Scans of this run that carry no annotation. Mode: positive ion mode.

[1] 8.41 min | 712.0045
**Tall (> 50 %)** 117.096	175.137
**Medium (15–50 %)** 87.049	99.085	103.044	115.080	147.071	157.126	186.130	233.178	313.205	331.215	361.187	389.252	419.224	447.293	477.272	535.310	593.354	651.398	709.436	710.442

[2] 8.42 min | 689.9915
**Tall (> 50 %)** 117.096	175.137
**Medium (15–50 %)** 87.049	99.085	103.044	108.091	115.081	157.108	157.125	161.084	186.130	233.178	313.201	331.213	375.201	389.254	433.244	447.292	491.285	549.324	607.369	665.409

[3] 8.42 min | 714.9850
**Tall (> 50 %)** 117.096	175.136	389.252
**Medium (15–50 %)** 99.086	103.043	115.081	157.110	157.127	186.127	233.178	313.199	331.211	361.182	419.228	447.297	477.268	505.336	535.308	563.377	593.354	651.391	709.436

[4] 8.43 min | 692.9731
**Tall (> 50 %)** 117.096	175.137	389.253	549.324
**Medium (15–50 %)** 87.050	99.085	103.044	115.080	157.107	157.127	186.130	215.150	233.179	313.200	331.212	375.203	433.245	447.298	491.284	505.341	607.368	665.404

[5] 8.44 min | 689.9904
**Tall (> 50 %)** 117.096	175.137	389.253
**Medium (15–50 %)** 87.049	99.085	103.044	108.090	115.080	157.125	161.086	186.128	233.179	313.200	331.210	375.201	433.244	447.290	491.288	505.337	549.327	607.368	665.406

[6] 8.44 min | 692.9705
**Tall (> 50 %)** 117.096	175.137	433.243	665.411
**Medium (15–50 %)** 99.085	103.044	108.092	115.079	133.090	157.110	186.131	233.179	313.201	331.212	375.202	389.252	447.297	491.290	505.341	549.331	607.366	608.374

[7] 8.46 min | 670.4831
**Tall (> 50 %)** 117.095	175.136
**Medium (15–50 %)** 81.037	87.048	99.085	108.092	115.080	117.059	131.075	133.091	157.128	233.181	255.155	291.222	313.201	331.211	389.218	447.259	505.331	563.346	621.391	641.439

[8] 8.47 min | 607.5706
**Tall (> 50 %)** 369.355
**Medium (15–50 %)** 370.358
**Short (≤ 15 %)** 95.091	109.106	117.096	123.122	135.121	137.138	149.137	163.154	175.138	179.184	189.167	203.183	205.198	217.198	219.215	243.215	257.229	285.260	287.277	389.253

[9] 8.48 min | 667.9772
**Tall (> 50 %)** 117.096	175.137
**Medium (15–50 %)** 87.049	99.085	108.093	115.080	117.059	157.108	157.126	233.178	291.221	371.243	389.217	389.256	447.264	505.292	563.340	621.390	641.440	664.759	665.106
**Short (≤ 15 %)** 313.203

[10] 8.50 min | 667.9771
**Tall (> 50 %)** 117.095	175.137
**Medium (15–50 %)** 108.090	115.079	117.059	157.108	157.127	175.101	186.128	233.180	313.204	371.244	389.216	389.258	447.283	505.301	563.346	621.379	641.438	664.766	665.099	665.436

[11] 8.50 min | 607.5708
**Tall (> 50 %)** 369.354
**Medium (15–50 %)** 95.092	109.106	149.136	189.167	205.200	285.263	370.359
**Short (≤ 15 %)** 99.087	117.096	135.122	151.152	161.135	163.154	175.139	177.168	179.184	203.185	243.216	259.245	371.366	606.044

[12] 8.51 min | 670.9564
**Tall (> 50 %)** 117.096	175.137
**Medium (15–50 %)** 99.086	115.081	117.059	157.111	186.128	233.178	313.201	331.174	331.214	371.210	389.218	389.255	447.259	447.297	505.306	563.343	564.341	621.391	641.438
**Short (≤ 15 %)** 87.049

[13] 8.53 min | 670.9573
**Tall (> 50 %)** 117.095	175.137	389.217	447.260	447.296	505.298	641.438
**Medium (15–50 %)** 99.086	117.060	157.108	157.126	186.126	233.178	313.204	331.214	371.242	389.250	429.284	505.339	563.345	621.384	641.930

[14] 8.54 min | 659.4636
**Tall (> 50 %)** 117.096	175.137
**Medium (15–50 %)** 87.049	99.085	108.090	115.079	117.060	133.090	157.127	175.102	233.146	233.179	389.223	433.283	447.265	447.293	505.303	563.338	621.398
**Short (≤ 15 %)** 89.066	177.115	607.396

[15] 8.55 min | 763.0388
**Tall (> 50 %)** 117.096	175.138
**Medium (15–50 %)** 87.049	99.085	103.044	108.092	115.080	137.111	157.126	186.130	233.179	291.220	389.251	405.214	447.295	463.252	521.292	579.337	637.376	695.417	753.462	759.513

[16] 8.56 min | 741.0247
**Tall (> 50 %)** 117.095	175.137
**Medium (15–50 %)** 87.050	99.085	103.044	108.090	115.080	157.108	157.127	186.129	233.177	389.254	447.294	505.337	535.312	563.377	651.393	709.439	737.507
**Short (≤ 15 %)** 215.149	419.230	477.268

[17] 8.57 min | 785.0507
**Tall (> 50 %)** 117.096	175.136	233.179	781.531
**Medium (15–50 %)** 87.049	99.086	103.044	108.090	115.080	137.113	157.107	157.127	186.128	291.221	331.212	389.255	447.290	623.359	681.406	739.448	781.025	782.033

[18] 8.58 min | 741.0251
**Tall (> 50 %)** 117.096	175.137
**Medium (15–50 %)** 87.050	99.086	108.092	115.080	157.107	157.126	186.127	205.111	233.178	291.222	313.202	389.254	419.227	447.295	477.268	505.339	535.308	593.352	651.391	709.435

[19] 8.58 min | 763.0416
**Tall (> 50 %)** 117.096	175.138
**Medium (15–50 %)** 99.084	103.045	108.092	115.079	157.110	157.127	186.125	233.177	291.220	389.253	405.213	447.294	463.257	505.338	521.293	637.377	695.422	753.459	759.513	760.013

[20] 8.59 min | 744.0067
**Tall (> 50 %)** 117.096	175.137	389.255
**Medium (15–50 %)** 99.085	103.044	108.091	157.109	157.127	186.129	233.179	313.202	331.214	361.190	419.228	447.294	477.268	505.336	563.377	593.349	621.419	651.394	709.439

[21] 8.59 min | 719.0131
**Tall (> 50 %)** 117.096	157.127	175.137
**Medium (15–50 %)** 87.049	99.085	103.044	108.090	115.080	157.109	186.128	233.178	331.212	389.254	433.243	447.290	491.285	549.326	607.365	665.410
**Short (≤ 15 %)** 137.111	375.203	608.368

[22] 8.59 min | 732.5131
**Tall (> 50 %)** 115.080	117.096	175.137
**Medium (15–50 %)** 87.050	99.087	103.044	108.091	157.126	233.177	291.219	306.283	361.183	419.226	477.269	505.332	535.309	563.381	593.355	709.437	728.966	729.468	729.973

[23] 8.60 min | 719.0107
**Tall (> 50 %)** 117.096	175.137
**Medium (15–50 %)** 87.050	99.085	103.044	108.091	115.080	157.109	157.126	186.129	233.177	291.220	331.209	389.252	433.246	447.292	491.284	607.370	665.410
**Short (≤ 15 %)** 375.200	505.336	549.329

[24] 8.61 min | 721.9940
**Tall (> 50 %)** 117.095	175.137	233.178	665.408
**Medium (15–50 %)** 87.050	99.085	103.044	115.080	133.090	157.107	157.126	186.128	313.202	331.211	375.200	389.250	433.243	447.293	491.286	505.333	549.326	607.368

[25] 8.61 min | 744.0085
**Tall (> 50 %)** 117.096	175.137	233.179	389.253
**Medium (15–50 %)** 87.049	99.085	103.044	157.108	157.125	186.127	313.201	419.228	447.295	477.269	505.338	535.314	563.377	593.349	621.415	651.397	709.439	737.505

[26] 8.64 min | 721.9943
**Tall (> 50 %)** 117.096	175.136
**Medium (15–50 %)** 99.086	103.045	108.090	115.080	157.109	157.125	179.103	186.127	233.177	313.199	375.200	389.255	433.242	447.295	448.298	491.285	505.333	549.326	607.370	665.409

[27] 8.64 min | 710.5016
**Tall (> 50 %)** 117.095
**Medium (15–50 %)** 87.051	89.065	99.085	103.044	115.080	133.091	157.127	161.086	175.137	233.178	433.238	491.282	607.377	665.408	707.477
**Short (≤ 15 %)** 108.091	118.098	166.095	375.204	549.316	707.968

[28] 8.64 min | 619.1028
**Tall (> 50 %)** 117.095	175.138	389.254
**Medium (15–50 %)** 87.050	89.065	99.085	108.090	115.081	133.091	157.108	157.128	177.118	233.178	313.201	331.210	447.295	481.264	505.334	539.304	540.009	563.376	597.344

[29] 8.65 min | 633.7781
**Tall (> 50 %)** 117.096	175.137	389.252	447.291	505.337
**Medium (15–50 %)** 89.065	99.085	108.090	115.080	133.090	157.126	177.115	233.178	291.220	313.201	331.213	448.294	525.296	563.377	583.336	621.421	622.419

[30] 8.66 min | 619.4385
**Tall (> 50 %)** 117.096	175.137	447.294
**Medium (15–50 %)** 87.050	89.065	99.084	133.091	144.083	157.126	177.115	186.129	233.178	313.201	331.216	389.253	481.261	505.338	513.318	539.305	540.004	563.382	597.350

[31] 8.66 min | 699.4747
**Tall (> 50 %)** 117.096	157.127	175.137	389.253	447.260	679.424
**Medium (15–50 %)** 99.084	108.091	115.080	117.059	157.110	186.128	233.177	331.209	371.244	389.223	447.292	505.303	563.343	621.384	670.452	680.427

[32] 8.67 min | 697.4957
**Tall (> 50 %)** 117.096	175.138
**Medium (15–50 %)** 87.048	99.085	115.080	117.060	133.090	137.112	157.125	186.129	233.178	389.217	389.253	447.257	447.294	505.298	563.341
**Short (≤ 15 %)** 177.116	313.201	621.392	670.462	679.423

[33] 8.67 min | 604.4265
**Tall (> 50 %)** 117.096	133.091	175.138	177.116	313.202	389.254	447.293	505.337
**Medium (15–50 %)** 87.049	89.064	99.085	115.081	157.108	157.126	186.129	233.177	331.209	371.244	437.239	495.279	553.325	563.376

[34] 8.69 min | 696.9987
**Tall (> 50 %)** 117.095	175.137
**Medium (15–50 %)** 89.065	99.086	108.091	115.081	117.059	133.090	157.128	186.126	233.178	331.211	389.216	389.253	447.259	447.288	505.307	505.326	563.343	621.381	670.457	679.422

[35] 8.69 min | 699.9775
**Tall (> 50 %)** 117.096	175.137	447.259
**Medium (15–50 %)** 99.087	117.059	157.108	157.126	186.128	233.177	313.200	331.178	331.212	389.220	389.251	447.289	505.301	505.331	563.341	621.385	670.458	679.427	680.430

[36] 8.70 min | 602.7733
**Tall (> 50 %)** 117.096	133.090	175.136	389.253	447.294	505.335	553.320
**Medium (15–50 %)** 89.064	99.086	115.079	144.082	157.127	233.179	313.203	331.209	371.242	437.236	462.277	491.303	495.275	563.378	600.720

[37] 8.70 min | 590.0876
**Tall (> 50 %)** 117.095	175.137	389.254	447.294	505.333
**Medium (15–50 %)** 89.064	99.085	115.081	133.088	177.117	233.177	255.162	313.204	331.213	371.240	393.211	429.280	448.305	451.254	509.297	563.378	567.336

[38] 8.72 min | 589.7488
**Tall (> 50 %)** 117.095	175.138	389.255	447.292	567.337
**Medium (15–50 %)** 87.050	115.080	133.091	157.109	157.127	166.095	177.116	233.178	313.199	331.212	371.238	393.212	451.248	505.334	509.294	563.376	568.339

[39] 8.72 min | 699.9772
**Tall (> 50 %)** 117.096	175.137
**Medium (15–50 %)** 99.085	115.080	117.059	157.108	157.125	186.128	233.181	313.202	331.211	389.220	389.252	447.255	447.294	505.301	505.332	563.336	621.385	670.463	679.419	680.439

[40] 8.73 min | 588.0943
**Tall (> 50 %)** 117.096	175.137	389.255
**Medium (15–50 %)** 89.066	115.079	133.090	144.081	157.110	233.179	313.199	331.214	371.243	393.211	447.296	448.299	451.250	498.312	505.338	509.294	563.369	567.331	586.376

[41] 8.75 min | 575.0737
**Tall (> 50 %)** 87.050	117.097	175.137	313.202	331.209	389.253	447.293	505.335
**Medium (15–50 %)** 81.035	89.065	99.084	115.081	133.092	157.125	177.117	233.176	349.186	371.239	407.232	465.270	523.309	563.372

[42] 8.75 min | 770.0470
**Tall (> 50 %)** 117.096	175.137
**Medium (15–50 %)** 87.049	99.085	103.044	108.091	115.080	157.109	157.126	186.129	233.179	291.221	313.200	389.254	419.228	447.294	477.269	505.335	593.353	651.395	709.436	767.477

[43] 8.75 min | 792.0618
**Tall (> 50 %)** 117.095	175.137
**Medium (15–50 %)** 87.048	99.086	103.044	115.080	157.126	186.129	215.150	233.178	291.219	313.202	389.255	405.216	447.293	505.335	563.375	579.334	637.376	695.418	753.462	788.523

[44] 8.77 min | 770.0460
**Tall (> 50 %)** 117.096	175.137
**Medium (15–50 %)** 87.050	99.087	103.045	115.080	157.126	172.094	186.130	233.178	313.202	389.254	419.229	447.294	477.272	505.332	535.311	593.352	651.392	709.435	767.479	768.478

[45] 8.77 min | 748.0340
**Tall (> 50 %)** 117.096	175.137	744.849	745.183	745.515
**Medium (15–50 %)** 87.049	99.086	103.044	108.091	115.080	157.127	177.117	186.128	233.178	389.253	447.292	491.284	505.334	607.369	665.409	723.456	745.847

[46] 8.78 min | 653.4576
**Tall (> 50 %)** 117.096	133.091	175.137
**Medium (15–50 %)** 87.050	99.085	101.101	108.090	115.081	144.082	157.127	166.094	177.114	233.178	389.256	447.297	505.333	583.336	595.406	641.372
**Short (≤ 15 %)** 89.065	331.215	621.420

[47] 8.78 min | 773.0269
**Tall (> 50 %)** 117.096	175.137	767.479
**Medium (15–50 %)** 99.086	103.043	115.081	157.106	157.126	186.128	215.148	233.179	331.212	389.253	419.226	447.294	477.270	505.332	535.317	563.378	593.352	651.396	709.434

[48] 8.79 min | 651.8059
**Tall (> 50 %)** 117.096	175.138
**Medium (15–50 %)** 87.050	99.086	108.090	115.080	133.091	157.126	177.118	221.144	233.179	389.258	447.298	648.427	648.936	649.415	650.083
**Short (≤ 15 %)** 448.274	507.316	563.379	621.424	641.373

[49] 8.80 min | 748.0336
**Tall (> 50 %)** 117.096	175.137	744.846	745.181	745.518
**Medium (15–50 %)** 99.084	103.044	108.091	115.081	157.127	186.128	233.178	389.253	433.243	447.292	491.284	505.334	549.325	607.365	665.412	723.453	745.849

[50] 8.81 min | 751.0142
**Tall (> 50 %)** 117.096	175.136	433.248	747.821
**Medium (15–50 %)** 99.086	115.081	157.109	157.127	186.129	233.178	375.200	389.254	447.294	491.280	505.334	549.327	563.380	607.366	665.411	723.450	747.486	748.154

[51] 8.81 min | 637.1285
**Tall (> 50 %)** 117.096	133.090	175.138	447.294
**Medium (15–50 %)** 87.049	89.065	99.085	108.091	115.079	157.127	177.116	233.177	313.200	331.210	371.243	389.253	481.263	505.338	539.305	563.374	597.347	621.419

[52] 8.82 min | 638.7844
**Tall (> 50 %)** 117.095	175.138	447.294	505.336
**Medium (15–50 %)** 87.049	89.065	99.086	115.079	133.091	144.084	157.127	177.116	233.178	313.202	331.211	389.254	481.266	539.307	542.334	563.378	597.349	621.414

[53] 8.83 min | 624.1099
**Tall (> 50 %)** 622.029
**Medium (15–50 %)** 117.095	133.091	175.137	389.253	447.294
**Short (≤ 15 %)** 87.050	89.065	99.085	115.080	157.126	177.116	233.181	313.202	437.238	495.278	505.333	540.006	553.320	563.375	611.362	621.415

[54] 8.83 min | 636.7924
**Tall (> 50 %)** 117.096	133.091	175.137	389.254	447.295
**Medium (15–50 %)** 87.050	89.065	99.085	115.081	144.083	157.127	177.116	186.129	233.179	313.203	331.211	481.263	484.298	505.336	539.304	563.382	597.351

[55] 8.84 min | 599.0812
**Tall (> 50 %)** 117.096	447.296	596.060	596.396	596.727
**Medium (15–50 %)** 87.050	103.044	115.080	133.089	157.128	175.135	233.176	313.203	331.211	363.165	371.242	389.250	421.209	505.336	563.382	595.333	597.062

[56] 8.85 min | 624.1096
**Tall (> 50 %)** 622.031
**Medium (15–50 %)** 117.096	133.091	175.137	389.251	447.297	505.337	611.364
**Short (≤ 15 %)** 87.050	99.086	157.126	177.117	233.180	313.202	331.208	371.247	437.237	495.283	549.355	553.323	563.379	621.414

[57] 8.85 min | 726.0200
**Tall (> 50 %)** 117.096	175.137
**Medium (15–50 %)** 87.049	99.085	108.091	115.081	117.059	137.112	157.109	157.126	186.126	233.177	371.243	389.220	389.252	447.255	447.294	505.301	505.338	563.343	621.384	679.431

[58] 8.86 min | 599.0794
**Tall (> 50 %)** 117.096	596.061	596.394	596.729
**Medium (15–50 %)** 133.091	157.127	175.137	177.118	313.200	389.255	421.214	447.299	505.333	597.061	597.396
**Short (≤ 15 %)** 103.045	115.079	233.179	331.211	429.287	479.246	563.381

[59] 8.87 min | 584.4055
**Tall (> 50 %)** 117.095	175.139	389.252	447.294	581.384	581.718	582.049
**Medium (15–50 %)** 115.081	133.092	157.127	233.179	299.145	313.205	319.141	331.213	377.182	435.224	461.277	505.336	551.309	582.374	582.869

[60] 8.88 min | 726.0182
**Tall (> 50 %)** 117.096	175.137	233.179
**Medium (15–50 %)** 87.049	99.085	108.091	115.080	117.060	157.111	157.126	186.128	291.219	313.203	389.255	447.261	447.289	505.297	505.334	563.348	563.377	621.381	679.427

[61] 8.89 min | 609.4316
**Tall (> 50 %)** 117.095	133.090	175.138	389.252	447.296	505.336
**Medium (15–50 %)** 87.049	89.066	99.085	115.081	157.127	177.118	233.179	313.202	331.212	371.239	393.212	451.250	506.340	509.298	563.377	567.344

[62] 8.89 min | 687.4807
**Tall (> 50 %)** 117.096	133.090	175.137
**Medium (15–50 %)** 89.066	99.086	108.091	115.080	144.083	157.126	166.095	177.117	233.178	393.211	505.326	521.335	535.343	565.360	611.361	653.406	667.419	669.406	683.417

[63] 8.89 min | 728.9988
**Tall (> 50 %)** 117.096	175.136	389.254
**Medium (15–50 %)** 99.086	108.091	115.081	117.059	157.110	157.125	186.129	233.179	313.203	331.210	389.218	447.260	447.295	505.331	563.346	621.401	679.429	699.484	727.461

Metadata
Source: Mus musculus
MS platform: impact
Preparation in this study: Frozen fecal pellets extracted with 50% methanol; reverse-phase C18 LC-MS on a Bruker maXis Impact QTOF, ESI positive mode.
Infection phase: post
Time: day 14 post-infection
Treatment: uninfected control
Material: feces
Health: healthy
Method: LC-MS C18 positive ESI, maXis Impact
Latitude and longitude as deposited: 32.84 N, 117.26 W
Extract: 50% methanol
